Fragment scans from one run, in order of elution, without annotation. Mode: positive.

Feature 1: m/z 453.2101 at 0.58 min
-----
mz=453.210 int=1000
mz=451.214 int=213
mz=393.215 int=39
mz=166.083 int=23
mz=276.144 int=21
mz=167.069 int=16
mz=291.128 int=16
mz=120.081 int=15
mz=154.093 int=13
mz=248.104 int=13
mz=226.071 int=12
mz=375.174 int=12
mz=205.141 int=11
mz=451.127 int=11
mz=88.041 int=11
mz=121.069 int=11
mz=409.166 int=10
mz=388.072 int=10
mz=357.121 int=9
mz=263.079 int=9
mz=294.153 int=9
mz=126.056 int=8
mz=331.183 int=8
mz=182.081 int=8
mz=231.107 int=8
mz=251.179 int=8
mz=261.140 int=8
mz=331.211 int=8
-----

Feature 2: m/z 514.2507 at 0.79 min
-----
mz=276.145 int=1000
mz=496.242 int=185
mz=258.133 int=130
mz=230.140 int=100
mz=277.145 int=95
mz=511.263 int=61
mz=132.102 int=49
mz=511.206 int=45
mz=143.070 int=44
mz=296.107 int=42
mz=450.233 int=41
mz=212.128 int=40
mz=259.137 int=40
mz=210.111 int=36
mz=127.042 int=33
mz=168.105 int=33
mz=222.080 int=31
mz=184.113 int=30
mz=109.023 int=29
mz=240.117 int=29
mz=150.059 int=28
mz=182.080 int=27
mz=493.179 int=27
mz=493.249 int=27
mz=254.056 int=26
mz=512.137 int=26
mz=128.110 int=26
mz=246.123 int=26
-----

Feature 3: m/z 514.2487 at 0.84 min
-----
mz=276.146 int=1000
mz=496.246 int=205
mz=258.136 int=121
mz=230.138 int=115
mz=277.144 int=84
mz=200.127 int=56
mz=259.143 int=53
mz=497.257 int=51
mz=144.102 int=50
mz=196.133 int=48
mz=137.013 int=45
mz=123.056 int=42
mz=294.156 int=42
mz=88.041 int=40
mz=174.026 int=39
mz=204.089 int=38
mz=132.100 int=37
mz=514.247 int=37
mz=215.043 int=35
mz=311.109 int=35
mz=326.075 int=35
mz=85.064 int=35
mz=166.036 int=34
mz=202.147 int=33
mz=364.066 int=33
mz=85.027 int=32
mz=181.046 int=32
mz=212.128 int=32
-----

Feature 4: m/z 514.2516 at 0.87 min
-----
mz=276.146 int=1000
mz=230.138 int=419
mz=496.240 int=360
mz=248.153 int=189
mz=294.159 int=159
mz=258.138 int=155
mz=143.069 int=146
mz=85.033 int=107
mz=88.053 int=91
mz=495.251 int=89
mz=86.033 int=87
mz=268.204 int=87
mz=277.148 int=82
mz=360.129 int=80
mz=166.952 int=78
mz=469.235 int=77
mz=349.196 int=75
mz=497.244 int=75
mz=185.106 int=68
mz=109.030 int=66
mz=136.073 int=66
mz=200.095 int=66
mz=211.924 int=66
mz=96.038 int=64
mz=120.078 int=64
mz=133.091 int=62
mz=194.119 int=62
mz=218.076 int=62
-----

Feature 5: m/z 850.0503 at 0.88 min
-----
mz=808.003 int=1000
mz=675.980 int=206
mz=808.985 int=141
mz=246.922 int=138
mz=543.961 int=84
mz=245.941 int=82
mz=319.937 int=69
mz=185.948 int=61
mz=317.935 int=60
mz=175.987 int=52
mz=264.933 int=46
mz=682.004 int=43
mz=523.955 int=39
mz=268.922 int=37
mz=207.914 int=36
mz=221.961 int=36
mz=161.033 int=35
mz=556.048 int=35
mz=393.048 int=34
mz=148.037 int=33
mz=238.952 int=33
mz=591.330 int=33
mz=656.940 int=33
mz=539.042 int=31
mz=808.369 int=31
mz=164.959 int=30
mz=180.973 int=30
mz=284.913 int=30
-----

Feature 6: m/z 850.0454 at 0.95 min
-----
mz=807.998 int=1000
mz=808.998 int=231
mz=850.048 int=177
mz=245.938 int=147
mz=675.979 int=87
mz=563.968 int=79
mz=246.916 int=65
mz=337.945 int=63
mz=261.963 int=52
mz=693.992 int=50
mz=299.934 int=47
mz=810.001 int=41
mz=676.992 int=39
mz=444.103 int=37
mz=544.945 int=35
mz=410.955 int=34
mz=714.449 int=34
mz=731.881 int=34
mz=523.948 int=34
mz=214.002 int=33
mz=451.969 int=33
mz=262.135 int=32
mz=307.070 int=32
mz=411.051 int=32
mz=635.970 int=31
mz=359.938 int=29
mz=621.117 int=29
mz=241.087 int=28
-----

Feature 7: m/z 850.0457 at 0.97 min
-----
mz=808.003 int=1000
mz=809.002 int=211
mz=675.981 int=129
mz=850.054 int=110
mz=247.930 int=78
mz=245.937 int=69
mz=695.989 int=60
mz=201.965 int=58
mz=312.293 int=58
mz=236.963 int=52
mz=246.922 int=52
mz=676.981 int=49
mz=357.946 int=48
mz=622.053 int=46
mz=319.938 int=44
mz=145.834 int=43
mz=693.991 int=41
mz=808.666 int=40
mz=778.874 int=38
mz=543.965 int=36
mz=254.972 int=35
mz=807.804 int=35
mz=185.947 int=34
mz=561.971 int=33
mz=565.983 int=33
mz=471.971 int=31
mz=161.082 int=30
mz=242.095 int=29
-----

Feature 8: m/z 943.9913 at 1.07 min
-----
mz=943.996 int=1000
mz=729.047 int=108
mz=218.073 int=69
mz=716.313 int=59
mz=724.377 int=59
mz=191.150 int=57
mz=718.451 int=57
mz=165.056 int=54
mz=575.991 int=54
mz=902.009 int=54
mz=617.046 int=52
mz=647.507 int=52
mz=655.932 int=52
mz=201.002 int=51
mz=250.113 int=49
mz=636.871 int=49
mz=813.911 int=49
mz=808.062 int=47
mz=657.864 int=46
mz=779.058 int=46
mz=829.890 int=44
mz=546.736 int=43
mz=744.073 int=43
mz=788.913 int=43
mz=831.748 int=43
mz=550.934 int=41
mz=722.451 int=41
mz=915.036 int=41
-----

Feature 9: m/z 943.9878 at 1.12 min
-----
mz=943.998 int=1000
mz=382.976 int=98
mz=303.163 int=96
mz=80.949 int=89
mz=615.072 int=89
mz=702.434 int=89
mz=403.474 int=83
mz=355.946 int=81
mz=265.832 int=70
mz=695.189 int=70
mz=802.059 int=70
mz=210.107 int=65
mz=365.047 int=65
mz=713.930 int=65
mz=786.415 int=65
mz=709.014 int=63
mz=760.578 int=63
mz=800.003 int=63
mz=301.027 int=61
mz=702.608 int=61
mz=897.217 int=61
mz=683.078 int=59
mz=348.133 int=54
mz=515.262 int=54
mz=269.983 int=52
mz=755.607 int=52
mz=744.774 int=50
mz=443.089 int=48
-----

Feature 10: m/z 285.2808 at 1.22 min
-----
mz=285.284 int=1000
mz=89.059 int=233
mz=97.101 int=193
mz=111.116 int=182
mz=117.091 int=130
mz=177.160 int=127
mz=233.095 int=119
mz=266.103 int=119
mz=109.107 int=116
mz=171.103 int=116
mz=233.212 int=114
mz=258.132 int=114
mz=85.102 int=106
mz=219.204 int=106
mz=134.089 int=103
mz=103.076 int=101
mz=167.120 int=101
mz=183.024 int=101
mz=251.196 int=101
mz=81.069 int=98
mz=83.083 int=98
mz=153.071 int=98
mz=283.272 int=98
mz=272.162 int=95
mz=168.998 int=93
mz=203.022 int=93
mz=214.215 int=93
mz=263.003 int=93
-----

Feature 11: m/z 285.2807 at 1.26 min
-----
mz=285.281 int=1000
mz=103.075 int=314
mz=85.101 int=197
mz=149.143 int=197
mz=257.035 int=181
mz=89.059 int=178
mz=97.043 int=175
mz=97.055 int=175
mz=203.123 int=168
mz=90.060 int=165
mz=200.997 int=162
mz=114.097 int=152
mz=261.043 int=152
mz=257.098 int=149
mz=173.087 int=142
mz=139.156 int=136
mz=139.112 int=129
mz=212.929 int=129
mz=248.808 int=129
mz=132.081 int=120
mz=109.034 int=117
mz=152.103 int=117
mz=156.036 int=117
mz=164.071 int=117
mz=175.111 int=117
mz=152.069 int=113
mz=231.034 int=113
mz=262.027 int=113
-----

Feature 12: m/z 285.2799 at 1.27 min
-----
mz=89.058 int=1000
mz=97.063 int=724
mz=111.115 int=631
mz=107.087 int=553
mz=101.057 int=482
mz=266.148 int=475
mz=238.114 int=383
mz=226.030 int=376
mz=267.270 int=369
mz=168.109 int=362
mz=114.127 int=340
mz=187.172 int=333
mz=83.083 int=312
mz=85.099 int=298
mz=103.006 int=298
mz=174.968 int=284
mz=122.064 int=277
mz=191.189 int=277
mz=260.957 int=270
mz=125.100 int=262
mz=182.006 int=255
mz=208.062 int=248
mz=267.141 int=248
mz=144.104 int=241
mz=255.891 int=241
mz=234.063 int=234
mz=267.002 int=234
mz=81.069 int=227
-----

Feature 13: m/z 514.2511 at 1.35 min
-----
mz=276.144 int=1000
mz=258.137 int=115
mz=496.238 int=107
mz=277.149 int=82
mz=230.140 int=75
mz=212.128 int=37
mz=86.095 int=35
mz=497.248 int=33
mz=248.146 int=32
mz=85.028 int=29
mz=97.027 int=25
mz=210.111 int=24
mz=231.140 int=20
-----

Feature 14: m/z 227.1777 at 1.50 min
-----
mz=114.091 int=1000
mz=111.120 int=140
mz=135.049 int=135
mz=120.084 int=119
mz=128.070 int=112
mz=165.105 int=96
mz=203.009 int=82
mz=83.045 int=79
mz=211.137 int=79
mz=95.084 int=77
mz=149.133 int=77
mz=97.100 int=75
mz=159.970 int=72
mz=204.970 int=72
mz=131.973 int=65
mz=196.030 int=47
-----

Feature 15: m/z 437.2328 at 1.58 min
-----
mz=437.238 int=1000
mz=321.127 int=261
mz=401.252 int=175
mz=161.099 int=163
mz=376.242 int=156
mz=291.365 int=152
mz=434.078 int=152
mz=281.065 int=144
mz=273.016 int=140
mz=291.076 int=140
mz=294.115 int=136
mz=267.021 int=132
mz=435.165 int=132
mz=281.149 int=125
mz=417.265 int=125
mz=224.076 int=121
mz=317.016 int=121
mz=151.152 int=113
mz=232.177 int=113
mz=242.013 int=109
mz=387.260 int=109
mz=410.953 int=109
mz=331.210 int=105
mz=208.064 int=101
mz=243.278 int=93
mz=380.200 int=93
mz=156.979 int=89
mz=159.117 int=89
-----

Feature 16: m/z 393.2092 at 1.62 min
-----
mz=393.209 int=1000
mz=149.024 int=89
mz=391.194 int=63
mz=195.102 int=62
mz=207.060 int=62
mz=240.930 int=57
mz=330.181 int=50
mz=279.063 int=49
mz=198.155 int=48
mz=248.991 int=48
mz=215.069 int=47
mz=163.002 int=45
mz=279.192 int=40
mz=232.086 int=39
mz=188.072 int=38
mz=347.188 int=38
mz=121.027 int=37
mz=168.038 int=37
mz=83.085 int=35
mz=281.219 int=35
mz=167.034 int=33
mz=277.088 int=33
mz=305.153 int=33
mz=355.182 int=33
mz=389.246 int=33
mz=391.708 int=33
mz=316.070 int=30
mz=318.866 int=30
-----

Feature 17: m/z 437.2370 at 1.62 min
-----
mz=437.233 int=1000
mz=403.083 int=122
mz=138.983 int=120
mz=225.026 int=117
mz=165.056 int=109
mz=211.098 int=101
mz=140.078 int=98
mz=260.095 int=98
mz=153.031 int=95
mz=251.089 int=90
mz=235.053 int=84
mz=288.058 int=84
mz=396.979 int=82
mz=285.087 int=76
mz=325.273 int=76
mz=341.927 int=76
mz=321.242 int=73
mz=318.116 int=71
mz=186.872 int=65
mz=210.012 int=65
mz=330.884 int=60
mz=370.198 int=57
mz=211.005 int=46
mz=331.212 int=33
-----

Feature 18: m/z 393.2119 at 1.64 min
-----
mz=393.210 int=1000
mz=149.023 int=55
mz=347.192 int=31
mz=95.085 int=29
mz=181.040 int=27
mz=236.132 int=27
mz=247.182 int=27
mz=211.245 int=26
mz=251.090 int=24
mz=339.155 int=23
mz=208.978 int=23
mz=213.100 int=23
mz=268.087 int=23
mz=346.005 int=23
mz=218.040 int=22
mz=194.046 int=21
mz=311.070 int=21
mz=327.167 int=21
mz=329.182 int=21
mz=150.026 int=21
mz=263.183 int=20
mz=307.169 int=20
mz=311.157 int=20
mz=351.041 int=20
mz=203.048 int=20
mz=365.177 int=20
mz=378.108 int=20
mz=379.192 int=20
-----

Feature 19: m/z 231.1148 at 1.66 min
-----
mz=158.098 int=1000
mz=231.117 int=413
mz=188.073 int=369
mz=143.073 int=234
mz=214.084 int=191
mz=157.085 int=153
mz=86.098 int=131
mz=159.100 int=111
mz=118.068 int=101
mz=146.060 int=100
mz=206.959 int=90
mz=207.099 int=84
mz=220.993 int=79
mz=99.989 int=76
mz=150.996 int=74
mz=187.127 int=70
mz=110.100 int=66
mz=149.953 int=65
mz=170.101 int=65
mz=113.965 int=63
mz=158.027 int=63
mz=162.066 int=59
mz=118.000 int=57
mz=120.965 int=55
mz=212.125 int=55
mz=196.130 int=54
mz=186.021 int=51
mz=127.075 int=47
-----

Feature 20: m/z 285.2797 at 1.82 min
-----
mz=285.278 int=1000
mz=89.062 int=365
mz=121.100 int=305
mz=240.149 int=262
mz=226.792 int=258
mz=239.149 int=245
mz=204.979 int=240
mz=149.129 int=219
mz=83.089 int=210
mz=97.064 int=197
mz=187.104 int=197
mz=167.007 int=193
mz=231.149 int=193
mz=120.053 int=189
mz=98.069 int=185
mz=266.193 int=180
mz=115.074 int=176
mz=173.119 int=172
mz=177.130 int=172
mz=135.121 int=163
mz=160.085 int=163
mz=177.168 int=163
mz=191.178 int=163
mz=85.103 int=155
mz=123.117 int=155
mz=147.067 int=155
mz=163.098 int=155
mz=134.091 int=142
-----

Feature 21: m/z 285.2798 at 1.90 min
-----
mz=285.277 int=1000
mz=90.061 int=190
mz=167.145 int=172
mz=247.268 int=147
mz=165.065 int=144
mz=239.151 int=138
mz=131.974 int=135
mz=89.061 int=132
mz=241.030 int=120
mz=109.102 int=117
mz=167.030 int=110
mz=133.092 int=107
mz=249.075 int=107
mz=139.106 int=101
mz=189.990 int=101
mz=266.179 int=92
mz=111.043 int=89
mz=125.073 int=89
mz=258.075 int=89
mz=214.068 int=86
mz=149.014 int=83
mz=169.017 int=80
mz=241.118 int=80
mz=246.162 int=80
mz=226.216 int=77
mz=108.054 int=74
mz=267.197 int=74
mz=248.130 int=68
-----

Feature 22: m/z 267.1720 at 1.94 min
-----
mz=267.169 int=1000
mz=137.062 int=544
mz=250.150 int=500
mz=97.099 int=140
mz=233.122 int=130
mz=131.972 int=127
mz=225.136 int=123
mz=137.131 int=116
mz=238.937 int=116
mz=164.979 int=103
mz=169.045 int=103
mz=99.117 int=96
mz=112.121 int=89
mz=85.099 int=86
mz=101.059 int=86
mz=121.075 int=86
mz=241.034 int=82
mz=251.142 int=79
mz=171.931 int=72
mz=224.935 int=62
mz=225.035 int=62
mz=150.054 int=41
-----

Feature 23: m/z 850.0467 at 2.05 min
-----
mz=808.003 int=1000
mz=675.987 int=169
mz=850.042 int=167
mz=809.010 int=149
mz=243.940 int=101
mz=245.939 int=85
mz=655.965 int=77
mz=451.965 int=69
mz=173.995 int=58
mz=248.919 int=58
mz=271.938 int=58
mz=543.954 int=54
mz=299.921 int=49
mz=402.963 int=49
mz=227.927 int=46
mz=808.622 int=46
mz=153.075 int=43
mz=246.925 int=43
mz=695.980 int=42
mz=175.989 int=40
mz=338.037 int=39
mz=247.936 int=37
mz=377.133 int=37
mz=229.923 int=36
mz=180.972 int=35
mz=530.001 int=35
mz=236.962 int=34
mz=675.906 int=34
-----

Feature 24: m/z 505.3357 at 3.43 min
-----
mz=505.336 int=1000
mz=245.158 int=36
mz=444.305 int=34
mz=132.100 int=31
mz=131.085 int=31
mz=503.295 int=27
mz=502.343 int=27
mz=502.282 int=21
mz=503.349 int=21
mz=486.312 int=21
mz=105.071 int=20
mz=503.386 int=20
mz=133.080 int=18
mz=135.079 int=18
mz=109.100 int=18
mz=129.071 int=18
mz=159.114 int=17
mz=273.172 int=17
mz=147.082 int=17
mz=388.270 int=17
mz=427.286 int=16
mz=161.132 int=16
mz=411.292 int=15
mz=488.324 int=15
mz=83.047 int=15
mz=174.107 int=15
mz=143.085 int=14
mz=89.058 int=13
-----

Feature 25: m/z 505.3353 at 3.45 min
-----
mz=505.336 int=1000
mz=147.118 int=81
mz=502.335 int=64
mz=81.071 int=61
mz=86.097 int=56
mz=89.060 int=56
mz=503.315 int=54
mz=245.154 int=50
mz=132.103 int=49
mz=177.116 int=48
mz=119.089 int=47
mz=133.091 int=47
mz=165.132 int=43
mz=490.338 int=43
mz=135.080 int=43
mz=107.082 int=40
mz=470.298 int=40
mz=488.325 int=40
mz=116.070 int=37
mz=145.103 int=37
mz=489.323 int=37
mz=117.070 int=36
mz=105.071 int=35
mz=329.210 int=35
mz=388.280 int=34
mz=487.313 int=34
mz=432.298 int=33
mz=251.083 int=33
-----

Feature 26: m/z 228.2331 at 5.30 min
-----
mz=228.233 int=1000
mz=85.101 int=14
-----

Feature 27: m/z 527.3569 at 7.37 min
-----
mz=311.296 int=1000
mz=527.357 int=578
mz=312.299 int=296
mz=89.059 int=147
mz=133.087 int=116
mz=177.110 int=52
mz=524.325 int=43
mz=221.137 int=39
mz=188.104 int=35
mz=95.084 int=29
mz=123.118 int=28
mz=525.365 int=28
mz=421.245 int=26
mz=525.294 int=25
mz=166.092 int=23
mz=313.303 int=23
mz=83.084 int=22
mz=81.069 int=22
mz=144.077 int=21
mz=87.044 int=20
-----

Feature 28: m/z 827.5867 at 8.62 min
-----
mz=827.587 int=1000
mz=227.201 int=104
mz=171.139 int=76
mz=824.641 int=49
mz=309.280 int=45
mz=823.636 int=36
mz=310.285 int=29
mz=228.205 int=25
mz=172.142 int=20
mz=825.648 int=19
mz=311.294 int=16
mz=283.265 int=11
mz=545.328 int=7
mz=255.235 int=7
mz=683.464 int=6
mz=199.170 int=5
-----

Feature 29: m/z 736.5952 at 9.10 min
-----
mz=255.233 int=1000
mz=227.201 int=972
mz=736.595 int=488
mz=311.295 int=214
mz=283.264 int=192
mz=199.170 int=179
mz=256.235 int=165
mz=228.205 int=163
mz=171.139 int=161
mz=312.298 int=40
mz=200.176 int=29
-----

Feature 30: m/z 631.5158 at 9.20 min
-----
mz=255.233 int=1000
mz=227.202 int=952
mz=283.265 int=254
mz=199.171 int=237
mz=256.237 int=163
mz=228.204 int=144
mz=311.296 int=80
mz=171.139 int=68
mz=284.270 int=48
mz=629.425 int=42
mz=629.925 int=28
mz=200.175 int=25
-----

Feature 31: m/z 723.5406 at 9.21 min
-----
mz=723.541 int=1000
mz=255.233 int=274
mz=227.201 int=240
mz=720.605 int=125
mz=256.239 int=107
mz=721.601 int=85
mz=311.295 int=68
mz=721.469 int=54
mz=228.210 int=44
mz=720.544 int=36
mz=283.268 int=34
mz=309.283 int=32
mz=199.172 int=31
mz=229.206 int=26
mz=443.257 int=23
mz=719.569 int=22
mz=173.151 int=22
mz=93.068 int=19
mz=200.167 int=18
mz=443.297 int=18
mz=601.491 int=18
mz=175.131 int=17
mz=123.118 int=17
mz=242.157 int=16
mz=410.368 int=16
mz=97.103 int=15
mz=284.270 int=15
mz=705.551 int=15
-----

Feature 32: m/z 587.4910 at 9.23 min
-----
mz=255.234 int=1000
mz=227.202 int=938
mz=256.237 int=141
mz=228.206 int=115
mz=264.271 int=75
mz=265.275 int=26
mz=585.409 int=25
mz=570.532 int=20
-----

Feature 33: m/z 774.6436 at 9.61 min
-----
mz=770.584 int=1000
mz=771.587 int=820
mz=774.649 int=383
mz=309.280 int=243
mz=227.203 int=191
mz=772.586 int=176
mz=545.387 int=25
mz=611.602 int=23
mz=310.277 int=22
-----

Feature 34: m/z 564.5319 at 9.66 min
-----
mz=264.269 int=1000
mz=546.527 int=420
mz=282.277 int=192
mz=547.528 int=154
mz=265.275 int=110
mz=252.269 int=103
mz=310.312 int=69
mz=528.509 int=54
mz=529.524 int=49
mz=561.322 int=41
mz=516.525 int=38
mz=121.104 int=35
mz=97.102 int=35
mz=309.317 int=33
mz=82.066 int=32
mz=93.071 int=32
mz=548.531 int=31
mz=327.335 int=28
mz=562.329 int=23
-----

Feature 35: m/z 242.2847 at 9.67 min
-----
mz=242.284 int=1000
mz=168.083 int=101
mz=85.098 int=80
-----

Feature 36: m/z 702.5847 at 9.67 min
-----
mz=227.202 int=1000
mz=309.281 int=745
mz=702.587 int=174
mz=310.282 int=145
mz=228.203 int=73
mz=283.262 int=73
mz=311.293 int=35
mz=79.055 int=24
mz=121.108 int=24
mz=312.291 int=24
mz=685.575 int=23
mz=700.466 int=21
mz=665.961 int=21
mz=95.087 int=20
mz=248.241 int=20
-----

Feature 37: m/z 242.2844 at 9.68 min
-----
mz=242.284 int=1000
mz=141.129 int=141
mz=85.102 int=128
mz=84.523 int=40
-----

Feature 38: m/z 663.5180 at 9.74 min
-----
mz=663.518 int=1000
mz=607.392 int=253
mz=495.269 int=137
mz=439.206 int=125
mz=551.328 int=76
mz=608.399 int=69
mz=327.078 int=46
mz=251.049 int=45
mz=383.143 int=45
mz=440.208 int=34
mz=496.270 int=26
mz=660.474 int=24
mz=552.335 int=23
mz=328.080 int=23
mz=609.396 int=21
mz=307.109 int=18
mz=283.266 int=14
mz=384.139 int=12
mz=661.457 int=11
mz=363.168 int=10
mz=256.242 int=10
mz=661.546 int=10
mz=228.204 int=9
mz=227.206 int=8
mz=660.588 int=8
mz=84.055 int=8
mz=439.094 int=8
mz=252.048 int=7
-----

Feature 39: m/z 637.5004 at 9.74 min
-----
mz=637.502 int=1000
mz=309.276 int=77
mz=227.200 int=69
mz=197.149 int=29
mz=97.099 int=24
mz=141.933 int=24
mz=259.207 int=23
mz=264.269 int=22
mz=203.106 int=21
mz=119.086 int=20
mz=228.206 int=18
mz=635.426 int=17
mz=635.468 int=17
mz=268.261 int=16
mz=634.859 int=16
mz=282.281 int=15
mz=342.027 int=15
mz=381.268 int=15
mz=268.303 int=14
mz=587.445 int=14
mz=465.303 int=13
mz=361.036 int=12
mz=310.312 int=12
mz=311.308 int=12
mz=409.273 int=11
mz=91.038 int=10
-----

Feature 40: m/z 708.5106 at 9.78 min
-----
mz=663.450 int=1000
mz=439.204 int=465
mz=495.265 int=325
mz=664.463 int=295
mz=496.269 int=235
mz=327.077 int=204
mz=383.135 int=150
mz=607.386 int=147
mz=608.394 int=147
mz=440.206 int=139
mz=551.324 int=126
mz=708.501 int=126
mz=665.463 int=115
mz=251.047 int=101
mz=301.141 int=53
mz=687.482 int=52
mz=252.045 int=51
mz=328.083 int=50
mz=174.129 int=42
mz=493.502 int=41
mz=200.146 int=40
mz=291.081 int=37
mz=607.442 int=37
mz=705.427 int=35
mz=497.250 int=34
mz=117.093 int=33
mz=307.104 int=33
mz=552.332 int=33
-----

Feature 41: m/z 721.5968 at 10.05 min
-----
mz=721.596 int=1000
mz=283.262 int=36
mz=718.552 int=20
mz=719.563 int=14
mz=540.549 int=10
mz=718.483 int=10
mz=549.488 int=8
mz=577.511 int=8
mz=595.380 int=8
mz=284.263 int=7
mz=718.641 int=7
mz=312.296 int=7
mz=717.578 int=7
mz=255.236 int=6
mz=311.294 int=6
mz=245.275 int=6
mz=377.945 int=6
mz=97.099 int=6
mz=187.151 int=6
mz=214.123 int=6
mz=185.137 int=6
mz=266.158 int=6
mz=172.922 int=5
mz=215.143 int=5
mz=417.394 int=5
mz=582.543 int=5
mz=319.270 int=5
mz=641.948 int=5
-----

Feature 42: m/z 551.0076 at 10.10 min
-----
mz=527.993 int=1000
mz=115.964 int=568
mz=536.995 int=509
mz=133.976 int=432
mz=247.935 int=420
mz=95.009 int=282
mz=268.923 int=221
mz=528.995 int=200
mz=286.885 int=197
mz=537.498 int=197
mz=76.934 int=188
mz=480.989 int=181
mz=528.497 int=164
mz=497.470 int=160
mz=184.959 int=157
mz=185.950 int=153
mz=472.975 int=148
mz=200.890 int=136
mz=360.869 int=129
mz=471.991 int=127
mz=499.474 int=127
mz=425.980 int=122
mz=534.297 int=120
mz=117.959 int=117
mz=442.990 int=117
mz=528.683 int=117
mz=528.743 int=117
mz=466.021 int=115
-----

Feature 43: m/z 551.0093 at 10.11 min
-----
mz=527.989 int=1000
mz=115.964 int=792
mz=133.975 int=653
mz=537.004 int=598
mz=95.011 int=372
mz=471.984 int=345
mz=480.991 int=233
mz=472.489 int=199
mz=528.497 int=199
mz=247.932 int=197
mz=538.003 int=182
mz=528.227 int=172
mz=286.884 int=165
mz=228.915 int=156
mz=151.979 int=150
mz=185.950 int=141
mz=537.495 int=141
mz=545.962 int=141
mz=92.949 int=136
mz=528.988 int=131
mz=117.960 int=122
mz=482.002 int=122
mz=276.857 int=118
mz=340.924 int=118
mz=175.991 int=115
mz=341.949 int=111
mz=527.492 int=111
mz=397.958 int=107
-----

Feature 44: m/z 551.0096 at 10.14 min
-----
mz=133.971 int=1000
mz=115.961 int=478
mz=527.992 int=379
mz=95.010 int=334
mz=151.981 int=306
mz=537.001 int=259
mz=526.997 int=250
mz=247.935 int=221
mz=527.497 int=208
mz=246.925 int=186
mz=480.988 int=185
mz=470.984 int=169
mz=411.947 int=167
mz=453.948 int=159
mz=537.998 int=148
mz=135.967 int=141
mz=471.997 int=135
mz=528.504 int=128
mz=245.938 int=125
mz=433.947 int=118
mz=528.984 int=115
mz=248.917 int=110
mz=117.963 int=108
mz=424.975 int=97
mz=481.986 int=96
mz=131.973 int=95
mz=102.940 int=90
mz=255.224 int=88
-----

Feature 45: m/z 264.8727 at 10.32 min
-----
mz=226.895 int=1000
mz=180.889 int=290
mz=254.886 int=284
mz=236.877 int=266
mz=264.874 int=254
mz=128.877 int=211
mz=198.900 int=187
mz=221.033 int=184
mz=208.887 int=175
mz=209.129 int=172
mz=237.891 int=151
mz=222.005 int=142
mz=155.972 int=139
mz=179.878 int=133
mz=181.895 int=133
mz=249.906 int=127
mz=253.012 int=127
mz=245.903 int=118
mz=214.890 int=115
mz=263.124 int=100
mz=201.863 int=97
mz=213.906 int=97
mz=128.949 int=91
mz=132.973 int=91
mz=218.946 int=88
mz=166.982 int=85
mz=199.878 int=85
mz=202.860 int=85
-----

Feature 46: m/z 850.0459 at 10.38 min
-----
mz=808.003 int=1000
mz=808.995 int=209
mz=175.987 int=151
mz=850.054 int=144
mz=245.938 int=140
mz=246.923 int=108
mz=299.922 int=102
mz=319.936 int=89
mz=675.991 int=83
mz=563.976 int=69
mz=228.911 int=62
mz=212.917 int=59
mz=451.958 int=55
mz=265.945 int=54
mz=400.692 int=51
mz=411.949 int=51
mz=807.739 int=50
mz=226.887 int=48
mz=318.934 int=47
mz=677.221 int=47
mz=564.969 int=46
mz=166.027 int=44
mz=178.969 int=44
mz=363.944 int=44
mz=201.960 int=43
mz=337.942 int=43
mz=238.955 int=42
mz=364.741 int=42
-----

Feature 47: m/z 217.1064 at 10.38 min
-----
mz=217.103 int=1000
mz=131.976 int=182
mz=175.970 int=171
mz=208.974 int=120
mz=148.986 int=95
mz=147.004 int=92
mz=211.916 int=92
mz=123.113 int=81
mz=126.972 int=81
mz=116.967 int=76
mz=129.979 int=76
mz=168.998 int=76
mz=153.933 int=73
mz=154.994 int=73
mz=155.972 int=59
mz=187.002 int=59
mz=151.939 int=53
mz=143.839 int=45
mz=150.982 int=36
mz=117.974 int=31
-----

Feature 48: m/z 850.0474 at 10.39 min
-----
mz=808.002 int=1000
mz=809.013 int=172
mz=245.937 int=140
mz=850.048 int=133
mz=563.966 int=58
mz=246.919 int=45
mz=656.991 int=45
mz=655.984 int=41
mz=224.901 int=37
mz=236.959 int=36
mz=248.916 int=36
mz=336.802 int=35
mz=675.985 int=34
mz=676.983 int=34
mz=564.974 int=31
mz=700.350 int=30
mz=451.964 int=29
mz=264.887 int=29
mz=244.929 int=28
mz=411.940 int=27
mz=762.156 int=26
mz=391.933 int=26
mz=284.881 int=25
mz=391.715 int=25
mz=730.531 int=24
mz=254.883 int=24
mz=722.954 int=24
mz=806.871 int=24
-----

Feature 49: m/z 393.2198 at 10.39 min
-----
mz=347.188 int=1000
mz=365.202 int=948
mz=329.177 int=380
mz=327.162 int=242
mz=349.205 int=219
mz=325.154 int=213
mz=200.894 int=182
mz=309.142 int=153
mz=363.203 int=153
mz=254.883 int=147
mz=227.042 int=144
mz=155.976 int=138
mz=236.883 int=138
mz=151.024 int=133
mz=330.188 int=130
mz=186.981 int=127
mz=355.048 int=127
mz=263.087 int=118
mz=282.876 int=118
mz=294.149 int=118
mz=173.988 int=115
mz=215.901 int=112
mz=294.932 int=112
mz=176.878 int=109
mz=228.885 int=109
mz=239.072 int=109
mz=342.840 int=109
mz=349.377 int=109
-----

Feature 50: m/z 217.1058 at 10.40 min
-----
mz=217.105 int=1000
mz=113.963 int=184
mz=101.061 int=166
mz=132.973 int=159
mz=90.945 int=155
mz=147.975 int=155
mz=86.941 int=152
mz=135.928 int=148
mz=198.001 int=144
mz=206.896 int=134
mz=176.981 int=130
mz=188.929 int=126
mz=118.964 int=112
mz=131.975 int=97
mz=125.031 int=90
mz=134.984 int=90
mz=151.931 int=76
mz=194.987 int=43
mz=129.953 int=40
-----

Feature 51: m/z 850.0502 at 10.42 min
-----
mz=807.999 int=1000
mz=809.016 int=153
mz=245.939 int=103
mz=675.972 int=98
mz=246.926 int=84
mz=299.928 int=74
mz=807.894 int=67
mz=254.971 int=63
mz=811.017 int=61
mz=262.818 int=56
mz=164.960 int=53
mz=232.922 int=52
mz=697.003 int=51
mz=336.853 int=50
mz=655.989 int=49
mz=694.006 int=48
mz=701.986 int=48
mz=247.934 int=47
mz=368.996 int=47
mz=339.946 int=45
mz=473.728 int=45
mz=308.807 int=43
mz=482.006 int=43
mz=165.950 int=42
mz=389.977 int=42
mz=333.713 int=41
mz=789.004 int=41
mz=827.993 int=41
-----

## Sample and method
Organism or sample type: Homo sapiens
MS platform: maXis
Preparation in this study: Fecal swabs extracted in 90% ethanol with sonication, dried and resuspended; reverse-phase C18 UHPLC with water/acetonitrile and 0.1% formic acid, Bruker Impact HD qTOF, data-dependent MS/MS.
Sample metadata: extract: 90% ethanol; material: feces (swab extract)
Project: AMG 500 09202016
